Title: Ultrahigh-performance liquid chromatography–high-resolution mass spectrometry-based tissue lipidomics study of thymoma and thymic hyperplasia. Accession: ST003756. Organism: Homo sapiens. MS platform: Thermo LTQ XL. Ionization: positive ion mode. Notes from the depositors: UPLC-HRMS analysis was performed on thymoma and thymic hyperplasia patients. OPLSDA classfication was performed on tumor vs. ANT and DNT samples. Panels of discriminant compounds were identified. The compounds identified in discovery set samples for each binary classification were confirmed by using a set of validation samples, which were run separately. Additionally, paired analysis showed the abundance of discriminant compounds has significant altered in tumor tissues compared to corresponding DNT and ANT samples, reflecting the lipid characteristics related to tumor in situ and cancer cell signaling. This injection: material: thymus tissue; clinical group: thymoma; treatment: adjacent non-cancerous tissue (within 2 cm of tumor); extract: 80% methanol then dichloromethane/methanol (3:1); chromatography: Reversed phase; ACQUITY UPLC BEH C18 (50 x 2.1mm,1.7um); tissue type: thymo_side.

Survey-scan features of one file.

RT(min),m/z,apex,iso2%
14.67,522.560,7.2e3,-
14.67,736.542,5.8e3,-
14.67,312.017,5.1e3,-
14.67,642.602,5.1e3,-
14.67,117.102,4.6e3,-
14.67,781.647,4.1e3,-
14.67,635.501,3.8e3,-
14.67,808.664,3.7e3,-
14.67,1000.790,3.7e3,-
14.67,787.603,3.6e3,-
14.67,428.390,3.3e3,-
14.67,753.649,3.1e3,-
14.69,766.654,1.5e4,-
14.69,384.373,9.5e3,-
14.69,429.434,9.1e3,-
14.69,989.958,8.1e3,-
14.69,635.644,7.8e3,-
14.69,854.710,4.9e3,-
14.69,172.153,4.8e3,-
14.69,736.608,3.6e3,-
14.69,821.705,3.2e3,-
14.69,684.204,3.0e3,-
14.70,619.526,1.0e4,-
14.70,798.680,7.6e3,-
14.70,628.599,7.4e3,-
14.70,119.089,4.5e3,-
14.70,328.285,3.3e3,-
14.70,855.702,3.0e3,-
14.72,651.675,3.5e4,-
14.72,423.306,1.1e4,-
14.72,710.517,7.9e3,-
14.72,124.039,5.5e3,-
14.72,698.593,3.5e3,-
14.72,785.623,3.5e3,-
14.72,996.308,3.3e3,-
14.72,139.058,3.3e3,-
14.72,810.647,3.0e3,-
14.73,786.599,6.4e3,-
14.73,810.634,4.4e3,-
14.73,822.681,4.1e3,-
14.73,432.237,4.0e3,-
14.73,284.331,4.0e3,-
14.75,338.334,1.1e4,-
14.75,1047.795,6.0e3,-
14.75,799.846,5.3e3,-
14.75,782.650,4.7e3,-
14.75,648.605,4.5e3,-
14.75,384.396,3.9e3,-
14.75,550.627,3.8e3,-
14.75,133.105,3.8e3,-
14.75,903.748,3.1e3,-
14.75,384.306,3.1e3,-
14.77,656.581,1.7e4,-
14.77,199.964,9.8e3,-
14.77,918.739,5.1e3,-
14.77,755.658,3.5e3,-
14.77,216.159,3.4e3,-
14.77,198.013,2.8e3,-
14.78,670.610,2.5e4,12
14.78,198.096,1.3e4,-
14.78,764.638,1.2e4,-
14.78,273.494,5.3e3,-
14.78,784.621,4.8e3,-
14.78,330.264,3.0e3,-
14.78,146.118,2.9e3,-
14.80,693.686,4.0e4,11
14.80,630.616,1.7e4,-
14.80,841.714,1.3e4,-
14.80,844.677,9.3e3,-
14.80,740.639,7.2e3,-
14.80,628.550,7.1e3,-
14.80,338.323,6.7e3,-
14.80,1053.951,4.9e3,-
14.80,794.699,4.8e3,-
14.80,686.582,4.6e3,-
14.80,765.576,4.2e3,-
14.80,139.050,4.0e3,-
14.80,618.381,3.9e3,-
14.80,997.310,3.9e3,-
14.80,393.291,3.8e3,-
14.80,820.664,3.6e3,-
14.82,604.602,1.0e4,-
14.82,130.086,8.1e3,-
14.82,664.455,6.9e3,-
14.82,615.574,6.2e3,-
14.82,781.636,6.1e3,-
14.82,1031.968,6.1e3,-
14.82,966.217,4.5e3,-
14.82,909.715,4.1e3,-
14.82,768.634,3.0e3,-
14.82,1027.936,3.0e3,-
14.83,667.671,1.5e4,-
14.83,721.644,1.1e4,-
14.83,885.662,7.3e3,-
14.83,385.362,5.8e3,-
14.83,848.696,5.0e3,-
14.83,894.693,3.5e3,-
14.83,279.094,3.3e3,-
14.83,974.749,3.2e3,-
14.85,644.594,1.5e4,-
14.85,837.680,1.2e4,-
14.85,828.691,9.9e3,-
14.85,1046.792,8.3e3,-
14.85,920.754,7.7e3,-
14.85,790.558,7.6e3,-
14.85,384.378,5.9e3,-
14.85,599.579,5.3e3,-
14.85,738.586,4.9e3,-
14.85,780.683,4.1e3,-
14.85,928.757,4.1e3,-
14.85,796.664,3.6e3,-
14.85,118.122,3.5e3,-
14.85,610.183,3.1e3,-
14.85,1048.801,2.9e3,-
14.87,710.628,1.6e4,-
14.87,429.392,9.7e3,-
14.87,723.660,3.8e3,-
14.87,131.118,3.5e3,-
14.87,629.553,3.2e3,-
14.87,684.202,3.0e3,-
14.88,708.613,3.9e4,-
14.88,384.336,2.4e4,-
14.88,736.644,1.7e4,-
14.88,198.098,1.3e4,-
14.88,338.329,9.9e3,-
14.88,815.679,9.9e3,-
14.88,772.272,9.5e3,54
14.88,815.736,9.3e3,-
14.88,815.665,7.2e3,-
14.88,687.552,6.0e3,-
14.88,799.845,5.1e3,-
14.88,947.772,4.8e3,-
14.88,735.631,4.1e3,-
14.88,729.542,3.5e3,-
14.88,158.081,3.2e3,-
14.88,186.149,3.2e3,-
14.88,272.223,3.1e3,-
14.88,132.065,3.0e3,-
14.88,832.702,2.9e3,-
14.90,764.573,7.7e3,-
14.90,854.708,4.5e3,-
14.90,537.535,4.3e3,-
14.90,784.665,4.2e3,-
14.90,896.714,3.9e3,-
14.90,703.530,3.2e3,-
14.91,598.576,1.3e4,-
14.91,384.328,1.0e4,-
14.91,738.623,7.9e3,-
14.91,762.660,5.9e3,-
14.91,876.727,5.3e3,-
14.91,779.657,3.7e3,-
14.91,404.313,3.6e3,-
14.91,224.957,3.2e3,-
14.93,734.628,1.4e4,-
14.93,175.164,6.6e3,-
14.93,151.061,5.9e3,-
14.93,870.694,5.1e3,-
14.93,724.607,5.1e3,-
14.93,146.081,4.2e3,-
14.93,384.936,4.2e3,-
14.93,761.648,3.9e3,-
14.95,964.898,1.6e4,-
14.95,384.388,4.8e3,-
14.95,568.566,4.3e3,-
14.95,828.646,4.0e3,-
14.95,780.646,3.7e3,-
14.95,161.107,2.9e3,-
14.96,802.631,1.1e4,-
14.96,698.254,4.6e3,-
14.96,944.754,4.0e3,-
14.96,328.285,3.5e3,-
14.96,426.321,3.4e3,-
14.98,906.258,1.0e4,74
14.98,948.785,7.9e3,-
14.98,795.689,7.5e3,-
14.98,172.133,6.5e3,-
14.98,338.318,5.3e3,-
14.98,760.643,5.3e3,-
14.98,910.746,5.3e3,-
14.98,815.667,4.0e3,-
14.98,593.597,3.7e3,-
14.98,769.675,3.6e3,-
14.99,384.337,2.8e4,-
14.99,812.697,2.2e4,-
14.99,834.680,4.0e3,-
14.99,384.303,3.6e3,-
15.01,620.633,3.0e4,-
15.01,919.916,5.2e3,-
15.01,755.656,2.9e3,-
15.03,902.755,4.9e3,-
15.03,822.681,3.4e3,-
15.04,624.628,9.8e3,-
15.04,780.669,9.0e3,-
15.04,949.789,4.8e3,-
15.04,712.607,4.3e3,-
15.04,428.389,3.4e3,-
15.06,294.982,5.1e3,-
15.06,938.781,3.3e3,-
15.06,114.055,3.2e3,-
15.06,389.397,3.0e3,-
